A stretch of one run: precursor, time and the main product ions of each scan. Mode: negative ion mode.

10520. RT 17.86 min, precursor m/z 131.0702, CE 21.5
70.0183;54, 85.0643;193, 87.0437;412, 98.9379;63, 99.9242;472, 113.9249;999, 131.0700;225

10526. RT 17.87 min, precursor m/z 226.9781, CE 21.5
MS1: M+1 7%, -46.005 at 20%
68.9940;85, 112.9842;999

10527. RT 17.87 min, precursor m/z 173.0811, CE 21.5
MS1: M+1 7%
59.0123;67, 99.9187;30, 99.9240;135, 100.9321;46, 111.0802;601, 112.0840;31, 115.9194;115, 116.9272;170, 129.0544;65, 129.0908;90, 129.8777;142, 173.0810;999

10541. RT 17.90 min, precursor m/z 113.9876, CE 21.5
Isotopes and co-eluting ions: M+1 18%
68.9943;999, 69.9976;810, 71.0723;58, 71.0765;41, 97.9298;125, 113.9877;152

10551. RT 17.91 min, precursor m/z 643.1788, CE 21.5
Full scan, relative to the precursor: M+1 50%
91.0452;41, 100.9323;227, 115.9195;393, 158.9744;999, 185.8323;42, 235.1902;40, 462.3090;44, 516.0045;45

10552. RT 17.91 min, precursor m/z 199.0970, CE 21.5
55.9940;106, 69.0991;110, 69.9769;526, 69.9813;701, 79.9575;114, 96.9244;184, 97.9169;103, 110.9413;154, 137.0960;166, 141.1469;115, 146.9131;119, 155.0690;140, 155.1065;649, 155.8918;157, 156.8936;488, 166.8899;297, 199.0968;999

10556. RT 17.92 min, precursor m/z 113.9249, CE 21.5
68.9943;999, 69.9976;886, 97.9299;103, 113.9249;918

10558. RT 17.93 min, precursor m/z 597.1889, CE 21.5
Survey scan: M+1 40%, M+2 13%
100.9322;168, 112.9842;144, 115.9194;474, 158.9745;999

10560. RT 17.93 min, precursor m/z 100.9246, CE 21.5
99.9243;382, 100.9246;398, 100.9322;999, 100.9612;6, 101.0229;12

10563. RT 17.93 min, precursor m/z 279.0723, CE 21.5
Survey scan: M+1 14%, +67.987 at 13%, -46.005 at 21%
53.0259;255, 71.0055;824, 99.0075;223, 129.0180;999, 257.0760;261

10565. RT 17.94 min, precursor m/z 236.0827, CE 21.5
91.9298;385, 103.9187;450, 145.9299;145, 174.0086;204, 176.0245;890, 178.0401;999, 190.9284;176, 203.9405;133, 204.9401;132, 236.0842;231

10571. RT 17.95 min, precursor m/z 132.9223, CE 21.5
100.9323;59, 115.9194;999, 132.9221;185

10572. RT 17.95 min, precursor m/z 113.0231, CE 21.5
68.9943;999

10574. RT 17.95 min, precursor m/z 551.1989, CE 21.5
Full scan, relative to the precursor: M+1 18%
68.9943;104, 112.9842;999

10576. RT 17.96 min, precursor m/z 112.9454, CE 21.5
68.9943;999

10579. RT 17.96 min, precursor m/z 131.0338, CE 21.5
85.0644;215, 87.0437;800, 98.9382;88, 99.9241;478, 113.9250;999, 119.0432;89, 131.0336;264

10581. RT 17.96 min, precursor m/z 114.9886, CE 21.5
68.9943;460, 97.9300;164, 99.9244;999

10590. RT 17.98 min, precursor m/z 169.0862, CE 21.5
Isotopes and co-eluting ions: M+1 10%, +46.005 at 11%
71.0488;75, 125.0593;61, 125.0958;999, 169.0862;353

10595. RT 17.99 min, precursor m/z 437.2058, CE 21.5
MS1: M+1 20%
68.9942;67, 70.9745;205, 112.9842;999

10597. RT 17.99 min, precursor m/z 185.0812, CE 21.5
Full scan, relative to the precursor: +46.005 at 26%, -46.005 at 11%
123.0799;90, 125.0959;264, 127.8882;90, 139.8885;117, 140.8986;724, 141.0908;914, 156.8938;999, 185.0811;760

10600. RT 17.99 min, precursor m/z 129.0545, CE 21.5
84.9836;291, 85.0279;999, 99.9244;500, 101.0230;247, 129.0545;435

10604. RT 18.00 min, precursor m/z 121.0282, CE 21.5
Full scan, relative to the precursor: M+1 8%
64.4133;21, 64.8559;20, 70.3875;118, 70.3916;39, 94.0284;39, 103.8144;23, 121.0282;999

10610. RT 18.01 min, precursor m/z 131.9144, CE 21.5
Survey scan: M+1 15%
99.9244;74, 100.9321;74, 115.9194;999

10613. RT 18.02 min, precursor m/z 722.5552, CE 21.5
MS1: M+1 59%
68.9942;112, 112.9842;999

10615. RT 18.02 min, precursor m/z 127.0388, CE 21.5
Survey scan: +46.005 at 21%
65.8926;325, 83.0490;999, 94.0508;331, 127.0387;470

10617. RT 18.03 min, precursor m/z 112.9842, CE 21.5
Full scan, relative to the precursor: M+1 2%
68.9943;999, 112.9843;99

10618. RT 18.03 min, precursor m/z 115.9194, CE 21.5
99.9243;124, 115.9194;999

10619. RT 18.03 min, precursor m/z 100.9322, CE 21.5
99.9244;333, 100.8985;7, 100.9246;382, 100.9322;999

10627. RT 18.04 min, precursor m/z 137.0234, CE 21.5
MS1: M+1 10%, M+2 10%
76.9043;120, 93.0330;669, 93.0441;170, 131.9525;141, 137.0239;999

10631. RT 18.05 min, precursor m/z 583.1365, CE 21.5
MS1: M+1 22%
100.9318;362, 115.9191;662, 144.9221;999, 250.2667;245, 287.3140;184, 303.2339;200, 309.3246;186, 341.1685;214, 403.8968;229

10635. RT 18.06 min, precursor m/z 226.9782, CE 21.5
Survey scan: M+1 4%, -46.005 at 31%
68.9942;72, 112.9843;999

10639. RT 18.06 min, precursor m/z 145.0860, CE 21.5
83.0487;60, 99.9245;68, 100.9322;531, 101.0596;52, 101.9323;47, 115.9194;999, 116.9195;115, 116.9274;45

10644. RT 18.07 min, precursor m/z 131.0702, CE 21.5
70.9895;301, 85.0644;260, 87.0437;490, 98.9380;81, 99.9244;411, 113.9249;999, 131.0700;386

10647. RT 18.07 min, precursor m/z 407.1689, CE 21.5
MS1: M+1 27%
57.6067;62, 71.1801;85, 71.1855;254, 71.1890;122, 88.9998;64, 96.2504;65, 112.9842;999, 155.3857;63, 278.8339;73

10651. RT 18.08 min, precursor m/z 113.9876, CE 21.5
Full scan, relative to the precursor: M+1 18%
59.0487;41, 68.9943;999, 69.9976;935, 71.0722;47, 71.0764;73, 97.9298;165, 113.9877;145

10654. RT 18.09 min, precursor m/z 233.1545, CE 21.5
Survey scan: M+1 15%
57.9175;9, 64.9906;9, 83.0484;15, 159.0647;21, 188.9414;21, 200.9388;20, 201.9402;10, 233.1540;999

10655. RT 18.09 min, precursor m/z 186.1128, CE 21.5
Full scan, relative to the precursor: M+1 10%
59.0124;20, 61.9643;23, 125.0959;508, 139.8884;41, 141.9042;40, 142.0938;32, 142.8969;109, 158.8921;201, 186.1127;999

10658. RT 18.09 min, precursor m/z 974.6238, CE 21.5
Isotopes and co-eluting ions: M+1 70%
100.9322;148, 115.9194;411, 158.9745;999

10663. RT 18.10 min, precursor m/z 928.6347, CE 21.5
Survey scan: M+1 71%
68.9943;140, 112.9843;999

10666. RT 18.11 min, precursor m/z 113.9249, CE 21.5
68.9943;676, 69.9976;649, 97.9299;111, 113.9249;999

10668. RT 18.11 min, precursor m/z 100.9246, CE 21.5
99.9244;361, 100.9014;6, 100.9246;397, 100.9322;999, 100.9663;10, 101.0235;7, 101.0593;5

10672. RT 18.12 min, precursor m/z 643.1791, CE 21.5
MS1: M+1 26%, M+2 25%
69.8772;249, 100.9322;183, 115.9195;423, 158.9745;999, 385.4444;53, 603.5517;46

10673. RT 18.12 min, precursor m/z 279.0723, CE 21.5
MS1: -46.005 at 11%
68.9880;999, 99.0074;86, 129.0180;127, 234.9128;52

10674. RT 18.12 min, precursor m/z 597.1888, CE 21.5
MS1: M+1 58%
70.0655;373, 78.9621;42, 100.9322;161, 112.9840;148, 115.9194;472, 158.9746;999, 275.1093;52, 388.3958;48, 577.1987;54

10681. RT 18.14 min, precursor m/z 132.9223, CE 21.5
100.9321;69, 115.9194;999, 132.9222;196

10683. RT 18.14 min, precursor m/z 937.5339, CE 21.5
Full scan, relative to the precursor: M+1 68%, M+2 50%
526.1861;10, 540.2064;7, 541.2096;176, 612.2249;19, 613.2307;17, 891.5310;80, 937.5340;999

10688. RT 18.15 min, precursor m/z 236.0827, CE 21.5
87.9239;140, 91.9299;185, 103.9186;277, 107.9246;114, 174.0086;244, 176.0245;943, 178.0402;999, 187.0840;91, 203.9406;116, 204.9404;106, 224.2254;107, 236.0833;220

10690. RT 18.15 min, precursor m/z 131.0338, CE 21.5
70.9178;326, 70.9209;82, 85.0642;168, 87.0437;363, 98.9381;56, 99.9245;310, 113.0230;70, 113.9249;999, 131.0336;210

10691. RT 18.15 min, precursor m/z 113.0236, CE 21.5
68.9942;999

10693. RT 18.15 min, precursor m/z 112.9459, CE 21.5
68.9942;999

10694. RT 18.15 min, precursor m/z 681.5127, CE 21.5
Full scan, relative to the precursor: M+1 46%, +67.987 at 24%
52.9826;257, 83.0486;450, 122.9333;313, 169.8340;297, 194.1739;319, 279.2323;999, 410.1897;341, 488.5023;326, 533.2849;342, 609.0151;422

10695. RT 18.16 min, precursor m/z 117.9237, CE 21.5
99.9244;641, 100.9244;94, 117.9273;999

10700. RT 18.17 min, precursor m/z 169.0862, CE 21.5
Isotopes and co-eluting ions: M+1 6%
71.0487;74, 83.0487;47, 97.0644;72, 123.0801;42, 125.0596;73, 125.0959;999, 169.0864;404

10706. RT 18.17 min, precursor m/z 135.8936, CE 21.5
69.5740;102, 69.5782;409, 73.9157;33, 85.6960;31, 90.8076;31, 93.3899;32, 121.9164;34, 135.8936;999

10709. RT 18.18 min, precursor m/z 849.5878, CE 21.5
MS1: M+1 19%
68.9527;999

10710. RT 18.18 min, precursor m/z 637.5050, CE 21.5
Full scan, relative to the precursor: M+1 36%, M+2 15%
63.0120;313, 71.0062;420, 71.0103;999, 84.0778;239, 256.1850;280, 292.1024;298, 323.7883;291

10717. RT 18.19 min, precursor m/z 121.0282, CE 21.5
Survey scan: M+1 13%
60.0346;22, 74.9758;22, 94.0282;36, 121.0282;999

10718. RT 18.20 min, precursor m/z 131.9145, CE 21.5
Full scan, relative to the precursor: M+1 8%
99.9245;79, 100.9323;57, 115.9194;999

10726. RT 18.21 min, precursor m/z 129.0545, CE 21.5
54.0277;260, 71.0561;496, 71.0604;999, 85.0280;886, 99.9243;828, 121.0762;280, 129.0546;518

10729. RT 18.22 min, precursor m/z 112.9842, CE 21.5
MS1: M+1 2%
68.9943;999, 112.9843;102

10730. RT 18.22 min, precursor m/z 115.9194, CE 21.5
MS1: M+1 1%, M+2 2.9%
99.9244;119, 115.9194;999

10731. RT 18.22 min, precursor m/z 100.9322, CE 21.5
69.9984;39, 100.9322;999

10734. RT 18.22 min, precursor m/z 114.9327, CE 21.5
68.9943;175, 97.9299;103, 99.9244;581, 114.9328;999

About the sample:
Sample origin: Solanum lycopersicum
Mass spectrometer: Thermo Q Exactive Plus Orbitrap
Preparation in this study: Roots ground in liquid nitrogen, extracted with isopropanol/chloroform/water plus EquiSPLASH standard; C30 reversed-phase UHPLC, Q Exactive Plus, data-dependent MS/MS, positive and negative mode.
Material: roots
Method: C30 reversed phase, negative mode
Strain: Moneymaker
Extract: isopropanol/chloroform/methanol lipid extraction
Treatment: hypoxia (48 h waterlogging)
Dataset: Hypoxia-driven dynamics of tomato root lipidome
